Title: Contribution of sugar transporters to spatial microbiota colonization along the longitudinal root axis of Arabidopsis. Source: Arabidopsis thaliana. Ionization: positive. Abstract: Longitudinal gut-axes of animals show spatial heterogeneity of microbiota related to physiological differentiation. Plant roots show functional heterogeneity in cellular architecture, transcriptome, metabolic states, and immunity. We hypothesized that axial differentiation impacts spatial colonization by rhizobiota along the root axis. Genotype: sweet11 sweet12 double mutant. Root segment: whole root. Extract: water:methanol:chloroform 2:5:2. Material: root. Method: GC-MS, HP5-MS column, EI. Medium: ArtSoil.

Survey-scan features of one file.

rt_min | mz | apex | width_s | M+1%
21.63 | 344.1 | 2.5e3 | 2 | -
21.63 | 232.1 | 2.4e3 | 3 | -
21.70 | 227.0 | 2.4e3 | 2 | -
21.83 | 295.1 | 2.6e3 | 2 | -
21.93 | 357.1 | 2.2e3 | 3 | -
21.94 | 201.0 | 3.1e3 | 3 | -
21.94 | 187.0 | 2.3e3 | 2 | -
21.94 | 155.0 | 6.9e3 | 2 | -
21.94 | 119.0 | 5.2e3 | 2 | -
21.94 | 223.0 | 3.4e3 | 2 | -
21.95 | 309.1 | 1.8e4 | 2 | 35
21.95 | 148.0 | 1.6e4 | 2 | -
21.95 | 117.0 | 1.5e4 | 2 | 15
21.95 | 131.0 | 1.3e4 | 2 | -
21.95 | 245.1 | 1.3e4 | 2 | 22
21.95 | 149.0 | 1.3e4 | 2 | 14
21.95 | 229.1 | 1.1e4 | 2 | -
21.95 | 189.0 | 1.0e4 | 2 | -
21.95 | 231.1 | 1.0e4 | 2 | -
21.95 | 293.1 | 9.8e3 | 2 | -
21.95 | 157.0 | 8.9e3 | 2 | -
21.95 | 235.1 | 8.3e3 | 2 | -
21.95 | 294.1 | 8.3e3 | 1 | -
21.95 | 203.0 | 7.9e3 | 2 | -
21.95 | 236.1 | 7.3e3 | 2 | -
21.95 | 143.0 | 7.0e3 | 2 | -
21.95 | 252.1 | 5.5e3 | 2 | -
21.95 | 233.1 | 5.2e3 | 2 | -
21.95 | 241.1 | 5.0e3 | 2 | -
21.95 | 161.0 | 5.0e3 | 2 | -
21.95 | 257.1 | 4.9e3 | 2 | -
21.95 | 237.1 | 4.5e3 | 1 | -
21.95 | 163.0 | 4.4e3 | 2 | -
21.95 | 89.0 | 4.3e3 | 2 | -
21.95 | 101.0 | 4.1e3 | 3 | -
21.95 | 116.0 | 4.1e3 | 2 | -
21.95 | 247.1 | 4.0e3 | 2 | 29
21.95 | 251.0 | 3.6e3 | 2 | -
21.95 | 132.0 | 3.6e3 | 2 | -
21.95 | 234.0 | 3.5e3 | 2 | -
21.95 | 295.1 | 3.5e3 | 2 | -
21.95 | 345.1 | 3.3e3 | 2 | -
21.95 | 109.0 | 3.2e3 | 6 | -
21.95 | 162.0 | 3.1e3 | 2 | -
21.95 | 156.0 | 3.0e3 | 5 | -
21.95 | 145.0 | 2.9e3 | 2 | -
21.95 | 317.0 | 2.9e3 | 2 | -
21.95 | 301.0 | 2.9e3 | 2 | 30
21.95 | 113.0 | 2.9e3 | 5 | -
21.95 | 289.1 | 2.7e3 | 1 | -
21.95 | 159.0 | 2.7e3 | 2 | -
21.95 | 227.0 | 2.6e3 | 3 | -
21.95 | 199.0 | 2.6e3 | 1 | 17
21.95 | 210.0 | 2.6e3 | 7 | -
21.95 | 307.1 | 2.5e3 | 2 | -
21.95 | 323.1 | 2.4e3 | 2 | -
21.95 | 175.0 | 2.3e3 | 2 | -
21.95 | 319.1 | 1.5e4 | 2 | 32
21.95 | 331.1 | 1.4e4 | 2 | 34
21.95 | 232.1 | 1.2e4 | 2 | -
21.95 | 230.1 | 5.7e3 | 2 | -
21.95 | 115.0 | 4.3e3 | 2 | -
21.95 | 134.0 | 3.5e3 | 3 | -
21.95 | 259.1 | 3.5e3 | 2 | -
21.95 | 183.0 | 3.2e3 | 2 | -
21.95 | 391.1 | 2.8e3 | 1 | 32
21.95 | 215.0 | 2.7e3 | 2 | -
21.95 | 141.1 | 2.5e3 | 2 | -
21.95 | 181.0 | 2.1e3 | 2 | -
21.95 | 158.0 | 2.1e3 | 2 | -
21.99 | 344.1 | 3.0e3 | 2 | -
21.99 | 305.1 | 1.4e4 | 2 | -
21.99 | 293.1 | 7.7e3 | 2 | 32
21.99 | 231.1 | 6.0e3 | 2 | -
21.99 | 320.1 | 3.7e3 | 2 | -
21.99 | 190.1 | 3.1e3 | 2 | -
21.99 | 345.1 | 2.9e3 | 2 | -
21.99 | 230.1 | 1.3e4 | 2 | -
21.99 | 433.2 | 1.2e4 | 2 | 42
21.99 | 318.1 | 1.1e4 | 2 | -
21.99 | 319.1 | 9.4e3 | 2 | -
21.99 | 265.1 | 8.1e3 | 2 | 28
21.99 | 306.1 | 5.1e3 | 2 | -
21.99 | 343.1 | 5.0e3 | 2 | -
21.99 | 291.1 | 3.6e3 | 2 | -
21.99 | 307.1 | 2.8e3 | 2 | -
22.00 | 523.3 | 3.3e3 | 2 | 53
22.00 | 304.1 | 2.1e3 | 2 | -
22.14 | 243.1 | 5.4e3 | 2 | 25
22.14 | 271.1 | 4.3e3 | 2 | 28
22.14 | 451.1 | 2.1e3 | 2 | -
22.15 | 354.2 | 1.7e4 | 2 | -
22.15 | 361.2 | 1.1e4 | 2 | 34
22.15 | 325.0 | 4.5e3 | 2 | -
22.15 | 450.2 | 3.9e3 | 2 | -
22.15 | 235.1 | 2.7e3 | 2 | -
22.15 | 319.1 | 2.4e3 | 4 | -
22.15 | 327.0 | 8.8e3 | 3 | 34
22.15 | 205.1 | 6.5e3 | 3 | -
22.15 | 265.0 | 6.1e3 | 3 | -
22.15 | 505.1 | 5.9e3 | 2 | 43
22.15 | 339.1 | 5.2e3 | 2 | 36
22.15 | 399.0 | 2.9e3 | 2 | -
22.15 | 417.0 | 2.7e3 | 2 | 32
22.15 | 474.9 | 2.5e3 | 2 | 48
22.15 | 266.0 | 2.4e3 | 2 | -
22.15 | 344.0 | 2.2e3 | 3 | -
22.15 | 341.0 | 2.0e4 | 2 | 33
22.15 | 503.2 | 1.6e4 | 2 | -
22.15 | 431.1 | 1.6e4 | 2 | 33
22.15 | 369.1 | 1.3e4 | 2 | 39
22.15 | 267.0 | 1.1e4 | 2 | 31
22.15 | 504.2 | 8.8e3 | 2 | -
22.15 | 415.0 | 7.2e3 | 2 | 42
22.15 | 401.0 | 6.5e3 | 2 | 37
22.15 | 279.0 | 4.1e3 | 2 | -
22.15 | 145.0 | 3.2e3 | 2 | -
22.15 | 206.1 | 3.1e3 | 4 | -
22.15 | 403.0 | 3.1e3 | 3 | 32
22.15 | 280.1 | 2.7e3 | 2 | -
22.15 | 489.1 | 2.3e3 | 2 | -
22.15 | 413.0 | 2.2e3 | 2 | -
22.19 | 169.0 | 1.3e4 | 2 | 16
22.19 | 315.1 | 1.2e4 | 2 | 27
22.19 | 230.1 | 7.0e3 | 2 | -
22.19 | 258.1 | 4.1e3 | 2 | -
22.19 | 211.0 | 2.7e3 | 4 | 25
22.19 | 236.0 | 2.5e3 | 2 | -
22.19 | 299.1 | 8.8e3 | 6 | 31
22.32 | 467.5 | 2.7e3 | 2 | 50
22.32 | 218.1 | 8.9e3 | 2 | -
22.32 | 203.0 | 3.1e3 | 2 | -
22.42 | 450.2 | 2.9e3 | 2 | 49
22.42 | 361.1 | 2.6e3 | 2 | -
22.43 | 378.2 | 3.6e3 | 2 | -
22.56 | 295.0 | 2.3e3 | 3 | 32
22.68 | 119.0 | 6.4e3 | 3 | -
22.68 | 134.0 | 5.0e3 | 2 | -
22.75 | 271.1 | 4.7e3 | 2 | 26
22.75 | 361.2 | 1.3e4 | 2 | 39
22.75 | 264.0 | 5.7e3 | 2 | -
22.75 | 169.0 | 5.3e3 | 2 | 22
22.75 | 243.1 | 4.3e3 | 3 | 27
22.75 | 319.1 | 2.2e3 | 2 | -
22.75 | 305.1 | 2.2e3 | 3 | -
22.85 | 129.0 | 8.1e3 | 14 | -
22.87 | 279.0 | 3.0e3 | 3 | -
22.87 | 415.0 | 5.2e3 | 3 | 43
22.88 | 295.1 | 1.6e4 | 2 | 31
22.88 | 341.0 | 1.4e4 | 3 | -
22.88 | 503.1 | 1.1e4 | 2 | 53
22.88 | 431.1 | 9.7e3 | 2 | 32
22.88 | 342.0 | 5.7e3 | 3 | -
22.88 | 265.0 | 4.5e3 | 3 | -
22.88 | 145.0 | 2.7e3 | 4 | -
22.88 | 211.0 | 2.5e3 | 15 | -
22.88 | 206.0 | 2.3e3 | 5 | -
22.88 | 267.0 | 8.4e3 | 3 | 30
22.88 | 369.1 | 7.9e3 | 2 | 41
22.88 | 401.0 | 5.2e3 | 2 | 34
22.88 | 505.1 | 4.4e3 | 2 | 42
22.88 | 325.0 | 4.0e3 | 3 | 28
22.88 | 403.0 | 2.6e3 | 4 | 31
22.88 | 399.0 | 2.3e3 | 2 | 43
22.88 | 328.0 | 2.7e3 | 7 | -
22.88 | 339.0 | 2.2e3 | 2 | -
23.03 | 487.1 | 2.1e3 | 4 | -
23.14 | 482.4 | 3.1e3 | 2 | -
23.20 | 297.1 | 1.0e4 | 2 | 27
23.21 | 232.1 | 6.2e3 | 2 | -
23.21 | 231.0 | 2.2e3 | 3 | -
23.32 | 151.0 | 2.6e3 | 4 | -
23.32 | 95.1 | 1.2e4 | 2 | -
23.32 | 145.1 | 1.1e4 | 2 | -
23.32 | 81.1 | 9.0e3 | 3 | -
23.32 | 105.0 | 8.5e3 | 2 | -
23.32 | 161.1 | 8.2e3 | 2 | -
23.32 | 71.1 | 7.2e3 | 3 | -
23.32 | 91.1 | 6.6e3 | 3 | -
23.32 | 160.1 | 6.1e3 | 2 | -
23.32 | 93.1 | 6.0e3 | 3 | -
23.32 | 203.1 | 5.0e3 | 2 | -
23.32 | 120.0 | 5.0e3 | 2 | -
23.32 | 111.1 | 4.4e3 | 3 | -
23.32 | 259.1 | 3.6e3 | 3 | -
23.32 | 157.0 | 3.5e3 | 3 | -
23.32 | 273.1 | 2.8e3 | 2 | -
23.32 | 132.0 | 2.6e3 | 3 | -
23.32 | 289.2 | 2.6e3 | 2 | 32
23.32 | 136.0 | 2.5e3 | 3 | -
23.32 | 260.1 | 2.1e3 | 2 | -
23.32 | 367.3 | 1.3e4 | 2 | 34
23.32 | 472.4 | 1.3e4 | 2 | 37
23.32 | 121.1 | 1.1e4 | 2 | -
23.32 | 255.2 | 1.0e4 | 2 | 28
23.32 | 119.0 | 9.7e3 | 3 | -
23.32 | 342.3 | 8.6e3 | 2 | -
23.32 | 131.0 | 8.6e3 | 3 | -
23.32 | 159.1 | 8.2e3 | 2 | -
23.32 | 109.1 | 8.0e3 | 2 | -
